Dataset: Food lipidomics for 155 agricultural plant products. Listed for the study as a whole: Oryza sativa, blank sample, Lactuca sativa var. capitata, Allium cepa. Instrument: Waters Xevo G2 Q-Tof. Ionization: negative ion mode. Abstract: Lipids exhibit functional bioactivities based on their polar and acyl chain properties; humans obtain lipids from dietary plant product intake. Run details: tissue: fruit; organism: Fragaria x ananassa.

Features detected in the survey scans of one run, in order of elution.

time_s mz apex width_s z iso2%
112 142.040 9.9e1 3 - -
112 142.878 3.9e2 1 - -
113 109.041 4.9e2 7 - -
113 255.816 3.8e2 2 - -
113 160.844 1.2e2 3 - -
113 222.907 2.8e2 2 - -
113 122.035 2.4e2 3 - -
113 223.893 1.5e2 3 - -
114 320.711 3.8e2 2 - -
114 177.912 4.6e2 6 - -
114 197.808 3.1e2 5 - -
114 134.020 3.1e2 2 - -
114 137.008 1.4e2 2 - -
114 134.035 2.0e2 4 - -
115 160.840 2.0e2 2 - -
115 158.979 2.5e2 4 - -
115 540.326 5.0e2 4 - -
115 324.709 1.6e2 4 - -
116 580.390 1.6e2 2 - -
116 109.039 3.4e2 2 - -
116 181.970 2.1e2 1 - -
116 122.036 2.0e2 2 - -
116 223.902 1.9e2 3 - -
116 123.057 1.6e2 1 - -
116 326.708 1.3e2 2 - -
117 215.935 2.1e2 2 - -
117 106.041 1.3e2 3 - -
117 191.015 2.4e2 2 - -
117 101.935 1.4e2 2 - -
118 324.706 1.9e2 2 - -
118 121.040 1.7e2 2 - -
118 144.056 9.9e1 3 - -
118 331.949 4.0e2 2 - -
118 173.013 1.4e2 2 - -
118 197.803 4.8e2 2 - -
118 299.198 1.9e2 2 - -
119 195.811 2.9e2 5 - -
120 191.022 3.6e2 2 - -
120 223.905 3.4e2 2 - -
120 289.022 2.2e2 3 - -
120 134.037 1.8e2 3 - -
120 119.023 1.4e2 2 - -
120 182.837 1.7e2 4 - -
120 257.881 2.1e2 3 - -
120 99.927 1.7e2 2 - -
121 177.907 5.1e2 1 - -
121 121.041 2.0e2 2 - -
121 215.937 9.1e1 2 - -
121 106.038 1.7e2 2 - -
122 197.808 3.5e2 3 - -
122 257.874 1.4e2 2 - -
122 566.356 1.4e2 1 - -
123 183.944 2.6e2 1 - -
123 399.936 1.6e2 2 - -
123 144.881 2.5e2 4 - -
124 191.019 4.4e2 3 - -
124 331.947 2.9e2 2 - -
124 221.842 2.3e2 2 - -
124 322.713 3.4e2 2 - -
124 181.963 8.9e1 2 - -
125 144.882 5.0e2 2 - -
125 257.820 3.2e2 4 - -
125 195.812 3.1e2 1 - -
125 324.717 2.6e2 4 - -
125 127.956 1.6e2 2 - -
125 199.810 1.1e2 2 - -
126 289.018 1.4e2 2 - -
126 121.040 2.4e2 3 - -
127 191.017 3.1e2 2 - -
127 255.822 2.0e2 5 - -
127 177.911 4.9e2 2 - -
127 111.007 2.3e2 1 - -
128 109.040 4.3e2 6 - -
128 199.804 2.2e2 5 - -
128 322.715 4.9e2 4 - -
128 123.053 1.4e2 7 - -
128 200.862 1.2e2 2 - -
128 107.024 2.8e2 1 - -
128 99.922 1.7e2 1 - -
129 197.810 3.0e2 3 - -
129 121.037 2.5e2 2 - -
129 124.052 1.2e2 1 - -
129 144.924 1.9e2 5 - -
129 155.953 1.3e2 2 - -
129 602.327 9.9e1 2 - -
129 195.812 2.0e2 3 - -
130 1175.750 1.9e2 2 - -
130 136.052 1.5e2 6 - -
131 600.343 3.9e2 4 - -
131 662.337 3.7e2 6 1 -
131 699.386 3.4e2 5 - -
131 798.315 1.4e2 5 - -
131 138.019 1.1e2 4 - -
132 134.021 1.9e2 2 - -
133 111.009 2.4e2 3 - -
134 215.936 3.5e2 4 - -
134 221.840 3.2e2 3 - -
134 231.933 1.1e2 2 - -
134 182.840 9.9e1 3 - -
134 107.026 2.4e2 3 - -
